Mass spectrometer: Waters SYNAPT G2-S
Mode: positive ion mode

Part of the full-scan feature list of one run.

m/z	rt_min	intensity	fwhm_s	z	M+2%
707.1209	23.56	1.5e3	34	-	-
761.6016	23.56	6.4e2	32	-	-
706.5029	23.56	5.8e2	20	-	-
631.1069	23.56	5.2e2	49	-	-
665.4592	23.56	4.9e2	66	-	-
228.1003	23.56	3.5e2	29	-	-
707.1275	23.62	2.0e3	201	-	-
813.6111	23.62	1.3e3	65	1	-
357.0691	23.62	8.8e2	34	-	-
835.5959	23.62	8.2e2	78	-	-
621.3923	23.62	8.1e2	301	-	-
679.4342	23.62	7.5e2	24	-	-
774.5861	23.62	5.2e2	49	-	-
229.2017	23.62	5.2e2	74	-	-
116.8911	23.62	5.1e2	95	-	-
655.3780	23.62	4.6e2	34	-	-
832.6545	23.62	3.5e2	37	-	-
762.2260	23.70	1.7e3	62	-	-
629.3110	23.70	1.1e3	196	-	-
238.1804	23.70	5.2e2	46	-	-
761.5648	23.70	5.1e2	29	-	-
837.2218	23.70	5.0e2	65	-	-
417.0342	23.70	5.0e2	74	-	-
101.9496	23.70	4.8e2	98	-	-
815.6483	23.76	1.8e3	103	-	-
790.5945	23.76	6.6e2	98	-	-
822.7523	23.76	5.5e2	54	-	-
776.5656	23.76	5.3e2	50	-	-
556.4376	23.76	5.2e2	61	-	-
817.6476	23.84	1.1e3	29	-	-
731.5228	23.84	8.1e2	91	-	-
773.5809	23.84	6.9e2	62	-	-
318.7193	23.84	6.8e2	25	-	-
308.2200	23.84	6.0e2	29	-	-
607.3871	23.84	5.9e2	69	-	-
794.7176	23.84	5.8e2	46	-	-
849.4379	23.84	4.9e2	61	-	-
828.6459	23.84	4.9e2	34	-	-
246.7834	23.84	4.8e2	62	-	-
652.4101	23.84	4.2e2	34	-	-
813.6250	23.90	1.1e3	61	-	-
416.0352	23.90	9.8e2	115	-	-
335.1284	23.90	6.8e2	32	-	-
640.5815	23.90	6.1e2	70	-	-
750.5173	23.90	6.0e2	25	-	-
331.1505	23.90	5.7e2	22	-	-
209.0106	23.90	5.6e2	42	-	-
575.4941	23.90	5.4e2	62	-	-
468.5798	23.90	5.0e2	53	-	-
340.3922	23.90	4.4e2	46	-	-
781.4975	23.90	4.3e2	29	-	-
718.5293	23.90	4.3e2	24	-	-
832.6385	23.90	4.3e2	46	-	-
632.1129	23.90	4.0e2	36	-	-
573.4088	23.90	3.6e2	44	-	-
804.6461	23.98	8.5e2	124	-	-
775.6050	23.98	8.4e2	61	-	-
685.4324	23.98	7.9e2	74	-	-
840.6317	23.98	6.8e2	49	-	-
732.5361	23.98	6.2e2	123	-	-
799.6173	23.98	5.8e2	37	-	-
430.2415	23.98	5.3e2	74	-	-
338.6865	23.98	4.7e2	36	-	-
466.3476	23.98	4.6e2	37	-	-
335.1667	23.98	4.3e2	49	-	-
372.6573	23.98	4.0e2	29	-	-
815.6242	24.04	1.0e3	91	-	-
523.6007	24.04	6.1e2	32	-	-
819.6606	24.04	6.1e2	46	-	-
693.1784	24.04	5.9e2	120	-	-
635.4077	24.04	5.2e2	24	-	-
846.6622	24.04	4.5e2	20	-	-
785.2283	24.04	4.1e2	61	-	-
703.4154	24.10	6.9e2	66	-	-
809.5362	24.10	5.6e2	44	-	-
811.6127	24.10	4.4e2	107	-	-
500.1529	24.10	4.1e2	46	-	-
733.5410	24.18	8.1e2	49	-	-
780.1580	24.24	1.6e3	32	-	-
837.5931	24.24	9.5e2	66	-	-
309.2142	24.24	8.4e2	32	-	-
720.5186	24.24	7.5e2	132	-	-
750.5651	24.24	7.3e2	83	-	-
817.6798	24.24	6.8e2	22	-	-
438.3130	24.24	5.9e2	24	-	-
564.3579	24.24	5.2e2	58	-	-
611.3521	24.32	6.9e2	180	-	-
374.3417	24.32	6.5e2	46	-	-
266.1950	24.32	6.1e2	37	-	-
363.3080	24.32	5.4e2	49	-	-
839.6257	24.38	9.3e2	62	-	-
603.5204	24.38	7.2e2	37	-	-
542.2620	24.38	5.3e2	44	-	-
517.3491	24.46	8.4e2	62	-	-
435.2488	24.46	5.4e2	70	-	-
287.1261	24.46	3.9e2	32	-	-
804.6057	24.52	4.6e2	25	-	-
848.7659	24.52	4.6e2	58	-	-
389.2498	24.52	4.5e2	41	-	-
353.2208	24.52	4.4e2	73	-	-
244.7858	24.52	3.8e2	42	-	-
227.1994	24.52	3.7e2	32	-	-
762.3987	24.52	3.6e2	34	-	-
759.5569	24.58	7.7e2	42	-	-
837.2442	24.58	5.9e2	29	-	-
311.2677	24.58	4.4e2	24	-	-
804.6600	24.66	7.5e2	53	-	-
776.5774	24.66	6.8e2	53	-	-
577.3752	24.66	6.3e2	81	-	-
503.3008	24.66	3.9e2	61	-	-
816.6196	24.66	3.9e2	42	-	-
327.0790	24.66	3.6e2	58	-	-
